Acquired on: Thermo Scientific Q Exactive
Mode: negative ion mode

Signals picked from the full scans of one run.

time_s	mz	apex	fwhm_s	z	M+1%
313	103.004	3.6e5	25	-	-
313	96.970	2.1e5	24	-	-
313	223.798	9.4e4	25	-	-
313	185.157	8.4e4	9	-	-
313	91.031	4.5e4	31	-	-
313	267.999	3.9e4	25	-	-
313	221.158	3.7e4	11	-	-
313	183.069	3.6e4	28	-	-
313	144.992	3.6e4	52	-	-
313	162.839	3.5e4	7	-	-
314	215.092	1.9e5	34	-	-
314	185.082	1.9e5	22	-	-
314	183.060	1.1e5	34	-	-
314	98.967	5.1e4	23	-	-
314	239.077	4.5e4	31	-	-
314	124.905	1.8e5	21	-	-
314	243.082	6.7e4	32	-	-
314	133.014	6.5e4	25	-	-
314	331.097	4.9e4	34	-	-
314	247.948	4.4e4	15	-	-
314	84.022	3.9e4	49	-	-
315	147.030	1.3e5	27	-	-
315	220.996	5.5e4	31	-	-
316	116.035	1.1e5	25	-	-
316	218.103	4.2e4	20	-	-
317	113.025	1.2e5	96	-	-
317	76.012	4.0e4	30	-	-
317	134.036	3.8e4	37	-	-
317	83.049	7.2e4	27	-	-
317	77.015	4.5e4	31	-	-
318	123.946	8.7e4	27	-	-
318	125.945	6.5e4	25	-	-
318	134.916	5.2e4	21	-	-
318	125.018	3.7e4	18	-	-
318	102.056	6.8e4	25	-	-
318	121.072	3.9e4	53	-	-
320	140.963	3.7e5	7	-	-
320	120.987	4.0e4	29	-	-
320	86.025	3.9e4	21	-	-
321	120.988	3.5e4	15	-	-
321	245.103	8.5e4	15	-	-
321	123.858	8.4e4	22	-	-
321	83.001	6.7e4	25	-	-
321	118.023	6.3e4	24	-	-
321	125.855	6.1e4	24	-	-
322	381.009	3.5e4	20	-	-
322	157.871	1.1e5	64	-	-
322	232.975	6.7e4	60	-	-
322	163.908	5.8e4	23	-	-
322	224.023	4.8e4	25	-	-
324	83.050	4.6e4	12	-	-
324	176.817	4.2e4	11	-	-
325	127.001	2.3e5	91	-	-
325	299.006	1.2e5	25	-	-
325	305.023	1.1e5	43	-	-
325	175.061	1.1e5	26	-	-
325	123.989	5.6e4	13	-	-
325	183.898	4.7e4	21	-	-
325	132.918	3.9e4	7	-	-
325	121.073	3.5e4	11	-	-
325	251.071	2.9e5	18	1	12
325	148.906	1.7e5	7	-	-
325	204.971	1.2e5	13	-	-
325	328.984	6.7e4	27	-	-
325	273.053	6.1e4	12	-	-
325	137.905	5.7e4	23	-	-
325	132.982	3.8e4	14	-	-
326	143.915	2.7e5	10	-	-
326	143.991	2.5e5	15	-	-
326	224.803	1.5e5	30	-	-
326	203.023	1.4e5	28	-	-
326	263.012	7.6e4	22	-	-
326	162.960	6.1e4	12	-	-
326	225.796	6.0e4	24	-	-
327	159.869	1.1e5	37	-	-
327	256.996	5.1e4	14	-	-
327	132.819	4.4e4	16	-	-
327	92.975	2.9e5	100	-	-
327	181.009	1.3e5	13	-	-
327	94.972	1.1e5	85	-	-
327	127.997	9.6e4	34	-	-
327	178.815	3.5e4	27	-	-
328	99.926	2.8e5	12	-	-
328	157.872	2.5e5	62	-	-
328	174.992	2.4e5	24	-	-
328	246.981	1.9e5	14	-	-
328	161.082	1.1e5	27	-	-
328	286.974	7.1e4	12	-	-
328	226.801	6.8e4	30	-	-
328	270.942	5.0e4	11	-	-
329	234.976	3.2e5	34	-	-
329	283.029	6.5e4	22	-	-
329	172.958	5.2e4	20	-	-
329	247.843	4.4e4	11	-	-
329	228.932	4.3e4	10	-	-
329	101.981	3.9e4	11	-	-
330	188.056	1.6e5	25	-	-
330	202.026	1.2e5	28	-	-
330	165.019	8.7e4	7	-	-
330	245.845	4.8e4	15	-	-
